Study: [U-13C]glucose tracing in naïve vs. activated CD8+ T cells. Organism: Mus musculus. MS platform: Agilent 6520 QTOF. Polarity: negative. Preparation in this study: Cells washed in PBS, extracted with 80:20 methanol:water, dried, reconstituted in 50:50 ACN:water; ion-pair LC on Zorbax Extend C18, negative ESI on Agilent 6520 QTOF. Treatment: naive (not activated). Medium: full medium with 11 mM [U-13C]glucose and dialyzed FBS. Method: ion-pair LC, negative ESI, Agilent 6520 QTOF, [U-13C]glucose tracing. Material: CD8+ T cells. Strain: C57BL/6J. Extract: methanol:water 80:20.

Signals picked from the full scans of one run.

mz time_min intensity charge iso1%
226.990 0.46 4.2e3 - -
311.172 0.83 3.8e3 - -
325.188 0.85 4.0e3 - -
226.988 0.90 4.4e3 - -
226.987 0.96 3.9e3 - -
226.985 1.30 5.3e3 - -
433.147 1.33 5.2e3 1 35
149.995 1.44 1.4e4 1 9
248.973 1.44 4.8e3 - -
226.987 1.44 3.9e3 - -
388.161 1.46 3.6e4 1 28
149.995 1.52 1.3e4 1 8
248.973 1.55 5.1e3 - -
134.865 1.56 8.8e3 - -
132.867 1.56 6.9e3 - -
226.987 1.57 4.9e3 - -
296.986 1.63 1.7e4 1 7
121.029 1.63 5.8e3 - -
182.990 1.63 6.1e3 - -
373.008 1.63 3.8e3 - -
241.013 1.66 4.9e3 - -
129.056 1.66 3.1e4 1 7
179.071 1.66 1.0e4 1 15
226.993 1.67 7.9e3 - -
149.995 1.69 4.6e3 - -
226.997 1.73 6.5e3 - -
241.011 1.73 4.1e3 - -
137.024 1.74 1.7e4 1 10
176.999 1.74 9.2e3 - -
144.993 1.74 7.0e3 - -
225.014 1.74 4.0e3 - -
185.082 1.75 5.3e3 - -
193.051 1.76 3.8e3 1 16
197.809 1.77 5.7e3 - -
195.811 1.77 4.6e3 - -
226.992 1.80 4.5e3 - -
209.045 1.80 4.0e3 - -
113.988 1.81 1.1e4 - -
143.035 1.83 5.3e3 - -
165.020 1.84 1.7e4 1 9
100.933 1.84 4.9e3 - -
192.050 1.84 6.5e4 1 11
333.096 1.84 5.0e4 1 18
289.105 1.84 2.6e4 1 17
106.004 1.84 5.5e3 - -
301.001 1.84 4.1e3 - -
236.985 1.84 3.7e3 - -
149.995 1.84 1.3e5 1 6
379.005 1.84 3.8e3 - -
248.976 1.85 6.1e4 - -
315.011 1.85 1.2e4 1 10
218.991 1.85 7.0e3 - -
357.007 1.85 6.5e3 - -
351.006 1.85 6.5e3 - -
103.040 1.85 6.2e3 - -
419.007 1.85 5.2e3 - -
401.009 1.85 5.0e3 - -
423.010 1.85 4.8e3 - -
343.001 1.85 4.8e3 - -
389.009 1.85 4.7e3 - -
421.011 1.85 4.7e3 - -
371.008 1.85 4.7e3 - -
417.008 1.85 4.5e3 - -
250.999 1.85 4.4e3 - -
483.015 1.85 4.3e3 - -
375.002 1.85 4.2e3 - -
465.016 1.85 4.2e3 - -
407.006 1.85 4.2e3 - -
435.008 1.85 4.0e3 - -
397.008 1.85 4.0e3 - -
355.004 1.85 3.9e3 - -
471.012 1.85 3.8e3 - -
363.013 1.85 3.7e3 - -
359.003 1.85 8.9e3 - -
242.989 1.85 8.5e3 - -
530.997 1.85 8.2e3 - -
369.003 1.85 6.5e3 - -
275.000 1.85 6.3e3 - -
307.004 1.85 6.2e3 1 17
391.007 1.85 6.1e3 - -
377.003 1.85 6.1e3 - -
322.999 1.85 6.0e3 - -
262.997 1.85 5.8e3 - -
337.002 1.85 5.7e3 - -
409.007 1.85 5.5e3 - -
367.007 1.85 5.4e3 1 15
373.007 1.85 5.1e3 - -
451.010 1.85 4.7e3 1 18
385.005 1.85 4.7e3 - -
399.012 1.85 4.7e3 - -
441.010 1.85 4.7e3 - -
495.021 1.85 4.6e3 - -
473.016 1.85 4.6e3 - -
383.010 1.85 4.6e3 - -
257.002 1.85 4.5e3 - -
303.000 1.85 4.5e3 - -
433.013 1.85 4.5e3 - -
267.007 1.85 4.4e3 - -
403.009 1.85 4.3e3 1 20
417.011 1.85 4.3e3 - -
449.012 1.85 4.2e3 - -
499.014 1.85 4.2e3 1 18
427.012 1.85 4.2e3 - -
413.019 1.85 4.1e3 - -
313.003 1.85 4.1e3 - -
321.006 1.85 4.1e3 - -
595.019 1.85 4.1e3 - -
455.014 1.85 4.1e3 - -
469.012 1.85 4.0e3 - -
445.012 1.85 4.0e3 - -
289.009 1.85 4.0e3 - -
479.012 1.85 4.0e3 - -
437.009 1.85 4.0e3 1 21
329.003 1.85 3.9e3 - -
475.015 1.85 3.6e3 - -
489.286 1.86 2.0e4 1 33
309.002 1.86 1.2e4 1 12
326.996 1.86 1.0e4 - -
294.992 1.86 8.9e3 - -
291.006 1.86 8.4e3 1 11
259.003 1.86 8.0e3 - -
341.006 1.86 7.2e3 - -
230.994 1.86 7.2e3 - -
304.997 1.86 6.3e3 - -
319.002 1.86 6.2e3 - -
228.998 1.86 5.4e3 - -
287.000 1.86 5.1e3 - -
280.998 1.86 5.0e3 - -
285.001 1.86 4.8e3 - -
513.022 1.86 4.8e3 - -
335.002 1.86 4.8e3 - -
331.002 1.86 4.6e3 - -
225.001 1.86 4.3e3 - -
545.023 1.86 4.1e3 1 20
353.000 1.86 4.0e3 - -
473.291 1.86 1.6e5 1 29
293.183 1.86 1.2e5 1 17
395.266 1.86 4.4e4 1 23
307.198 1.86 4.3e4 1 17
381.248 1.86 3.9e4 1 20
409.282 1.86 3.4e4 1 26
337.209 1.86 2.9e4 1 18
117.019 1.86 2.6e4 - -
423.294 1.86 1.8e4 1 26
459.300 1.86 1.7e4 1 34
351.225 1.86 1.6e4 - -
321.215 1.86 1.5e4 1 17
307.116 1.86 1.5e4 1 17
276.996 1.86 1.4e4 - -
367.233 1.86 1.1e4 1 26
479.360 1.86 1.1e4 1 32
437.310 1.86 9.4e3 - -
451.328 1.86 9.0e3 1 36
209.005 1.86 6.7e3 - -
389.220 1.86 4.7e3 - -
403.235 1.86 4.2e3 - -
265.151 1.87 1.7e5 1 13
309.179 1.87 3.5e4 1 15
194.990 1.87 3.1e4 - -
353.211 1.87 2.4e4 - -
279.166 1.87 1.9e4 - -
226.996 1.87 1.8e4 - -
425.273 1.87 8.6e3 1 29
168.991 1.87 7.6e3 - -
355.208 1.87 6.0e3 - -
439.285 1.87 5.1e3 - -
393.249 1.87 4.7e3 - -
407.265 1.87 4.6e3 1 26
325.189 1.87 2.5e5 1 20
339.205 1.87 1.8e5 1 21
187.008 1.87 1.9e4 - -
130.993 1.87 1.8e4 1 4
397.240 1.87 8.4e3 1 25
270.028 1.87 5.4e3 - -
311.173 1.87 2.1e5 1 18
162.984 1.87 1.9e4 - -
118.993 1.87 1.6e4 - -
176.998 1.87 1.2e4 - -
297.156 1.88 5.0e4 1 17
134.963 1.88 9.0e3 - -
283.114 1.88 2.1e4 1 16
303.203 1.88 6.5e3 1 17
144.992 1.89 3.1e4 - -
129.019 1.89 1.6e4 1 7
103.003 1.89 4.4e3 - -
275.172 1.89 1.6e4 1 15
226.981 1.92 2.6e4 - -
68.995 1.93 2.5e5 - -
112.986 1.94 1.1e6 1 2
115.002 1.99 1.8e4 - -
216.984 1.99 5.2e3 - -
71.013 1.99 4.0e3 - -
100.960 1.99 2.0e4 - -
304.080 2.01 1.6e4 1 18
103.039 2.01 4.4e3 - -
139.007 2.02 1.7e4 1 5
267.093 2.03 6.5e3 1 11
269.134 2.04 5.2e3 1 16
371.064 2.06 5.1e3 1 21
218.105 2.10 5.0e3 - -
325.188 2.13 4.6e3 1 21
311.172 2.14 5.4e3 1 21
113.078 2.21 3.7e4 - -
226.984 2.21 6.3e3 - -
226.991 2.42 3.9e3 - -
114.998 2.61 4.0e3 - -
226.990 2.69 5.3e3 - -
117.019 2.75 5.4e3 - -
248.974 2.82 7.3e3 - -
330.082 3.16 6.3e3 - -
296.988 3.25 6.8e3 1 12
149.995 3.36 1.5e4 - -
276.998 3.39 3.8e3 - -
244.994 3.45 4.9e3 - -
130.994 3.49 5.6e3 1 7
194.991 3.49 8.4e3 - -
144.923 3.49 8.2e3 - -
100.933 3.49 1.8e4 - -
132.923 3.50 3.7e3 - -
248.981 3.50 4.7e3 - -
144.999 3.53 8.7e3 - -
177.000 3.53 4.0e3 - -
248.985 3.55 4.1e3 - -
259.004 3.55 3.7e3 - -
118.993 3.57 4.4e3 - -
162.991 3.58 4.4e3 - -
285.005 3.68 3.6e3 - -
267.012 3.70 3.9e3 - -
133.050 3.71 1.7e4 - -
117.007 3.75 3.9e3 - -
185.008 3.77 3.7e3 - -
218.105 3.77 3.7e3 - -
153.002 3.78 4.0e3 - -
339.205 3.78 2.0e4 1 22
114.996 3.78 3.7e3 - -
113.078 3.79 4.1e4 1 2
226.987 3.79 1.2e4 - -
325.189 3.80 4.0e4 1 20
311.173 3.81 4.0e4 1 19
297.156 3.82 1.2e4 1 21
307.116 3.84 1.6e4 - -
165.019 3.90 6.9e3 - -
233.084 3.92 5.1e3 - -
128.035 3.92 6.0e5 1 6
257.080 3.92 3.4e4 1 13
219.069 3.92 6.9e3 - -
247.065 3.94 1.6e4 1 11
246.068 3.94 4.2e3 - -
235.005 3.94 4.0e3 - -
103.003 3.95 5.4e3 - -
175.029 3.95 5.0e3 1 12
161.045 3.95 4.2e3 - -
100.957 3.96 7.1e3 - -
119.035 3.97 1.1e4 - -
269.133 3.97 4.2e3 - -
191.073 3.98 3.9e3 - -
147.030 4.03 4.1e4 1 7
447.140 4.04 7.5e3 1 25
139.007 4.05 4.4e3 - -
61.987 4.07 1.2e4 - -
304.080 4.08 4.2e3 1 23
371.064 4.17 1.0e4 1 23
133.014 4.25 1.6e4 - -
173.010 4.31 7.9e3 - -
983.013 4.31 3.9e3 - -
353.054 4.33 6.4e4 1 21
447.141 4.34 2.1e4 1 21
133.993 4.34 4.8e3 - -
174.041 4.35 9.8e3 - -
226.985 4.35 4.9e3 - -
128.011 4.35 1.6e4 1 7
112.986 4.38 3.7e5 - -
113.988 4.40 8.8e3 - -
273.130 4.41 2.0e4 2 29
68.995 4.42 9.1e4 - -
226.989 4.52 5.2e3 - -
226.994 4.55 6.6e3 - -
272.944 4.58 1.2e4 1 10
270.946 4.59 1.1e4 1 9
226.992 4.61 7.5e3 - -
128.010 4.62 1.8e4 - -
305.012 4.62 1.1e4 1 12
568.362 4.67 2.6e4 1 28
588.330 4.67 4.4e3 - -
566.347 4.69 2.0e4 1 33
436.284 4.69 6.7e3 - -
498.289 4.70 5.5e3 1 32
540.332 4.72 5.5e4 1 27
530.302 4.73 4.2e3 1 28
480.309 4.76 1.3e4 1 26
568.362 4.76 2.4e4 1 30
588.330 4.76 3.9e3 1 33
566.346 4.78 1.8e4 1 34
436.283 4.79 5.0e3 1 25
540.331 4.81 4.6e4 1 30
452.277 4.81 4.7e3 1 28
530.301 4.81 3.7e3 1 28
175.024 4.82 2.8e4 1 8
452.279 4.90 4.5e3 1 23
149.045 4.91 8.5e3 - -
135.031 4.99 4.1e3 - -
128.959 5.14 5.2e3 - -
524.246 5.16 6.7e3 1 38
1033.988 5.21 9.4e3 1 25
289.067 5.21 7.2e3 1 14
151.025 5.22 6.7e3 - -
966.001 5.24 6.5e3 1 25
264.935 5.24 4.3e3 - -
157.036 5.24 1.4e4 - -
130.087 5.28 2.1e4 1 8
168.066 5.29 6.3e3 1 7
204.037 5.29 4.0e3 - -
146.082 5.31 4.1e3 - -
196.074 5.31 8.2e3 1 11
203.082 5.32 3.9e3 - -
191.019 5.34 3.8e4 - -
164.071 5.34 5.7e3 1 12
124.991 5.34 2.8e4 1 3
193.026 5.34 4.5e3 - -
134.866 5.34 4.0e3 - -
132.867 5.37 3.9e3 - -
195.811 5.41 1.4e4 - -
160.842 5.45 1.7e4 1 3
955.973 5.45 1.2e4 1 21
164.836 5.46 4.7e3 - -
197.808 5.49 1.9e4 1 3
599.334 5.50 5.0e3 - -
179.057 5.53 5.3e3 1 9
955.995 5.59 9.8e3 - -
957.993 5.59 3.6e3 - -
406.636 5.62 4.1e3 - -
332.697 5.65 1.4e4 - -
955.971 5.65 1.0e4 1 22
955.997 5.66 9.4e3 1 22
484.555 5.66 5.2e3 - -
410.623 5.66 3.6e3 - -
334.694 5.67 1.2e4 - -
406.628 5.67 5.1e3 - -
408.626 5.67 5.1e3 - -
558.489 5.67 4.8e3 - -
118.931 5.69 3.7e3 - -
1004.107 5.71 5.9e3 - -
1002.110 5.72 4.8e3 - -
1006.105 5.72 4.7e3 - -
410.632 5.76 5.3e3 - -
408.634 5.77 9.2e3 - -
480.572 5.77 8.8e3 - -
556.503 5.77 8.1e3 - -
632.436 5.77 6.1e3 - -
704.373 5.77 5.1e3 - -
778.308 5.77 4.2e3 - -
634.433 5.77 4.1e3 - -
330.705 5.77 1.3e4 - -
482.569 5.77 1.2e4 - -
484.566 5.77 8.0e3 - -
336.697 5.77 7.9e3 - -
558.501 5.77 6.8e3 - -
554.506 5.77 6.2e3 - -
706.370 5.77 5.3e3 - -
780.306 5.77 5.2e3 - -
708.368 5.77 4.5e3 - -
560.498 5.77 4.0e3 - -
262.762 5.77 3.9e3 - -
108.902 5.78 1.5e5 - -
110.899 5.78 1.1e5 - -
332.702 5.78 2.5e4 - -
112.896 5.78 2.2e4 - -
334.699 5.78 1.9e4 - -
256.770 5.78 1.3e4 - -
260.765 5.78 1.2e4 - -
182.836 5.78 1.0e4 - -
406.637 5.78 9.1e3 - -
630.438 5.78 6.4e3 - -
186.830 5.78 5.0e3 - -
782.303 5.78 4.6e3 - -
404.639 5.78 4.2e3 - -
258.768 5.78 2.0e4 - -
184.833 5.78 1.2e4 - -
628.441 5.78 4.1e3 - -
197.807 5.86 1.7e4 - -
195.810 5.87 1.3e4 - -
199.804 5.87 8.1e3 - -
162.838 5.89 1.3e4 - -
160.841 5.90 1.3e4 - -
164.835 5.90 4.7e3 - -
215.032 5.90 5.3e3 - -
68.996 5.92 4.2e4 - -
957.970 5.92 4.6e3 1 22
112.986 5.92 1.8e5 1 2
677.523 5.98 4.4e3 - -
650.541 5.99 4.8e3 - -
765.461 5.99 4.6e3 - -
734.483 6.00 7.7e3 - -
766.461 6.00 4.2e3 - -
738.478 6.00 7.9e3 - -
914.358 6.00 5.1e3 - -
556.608 6.00 4.6e3 - -
382.727 6.00 7.9e3 - -
790.446 6.00 5.9e3 1 19
740.479 6.00 4.5e3 - -
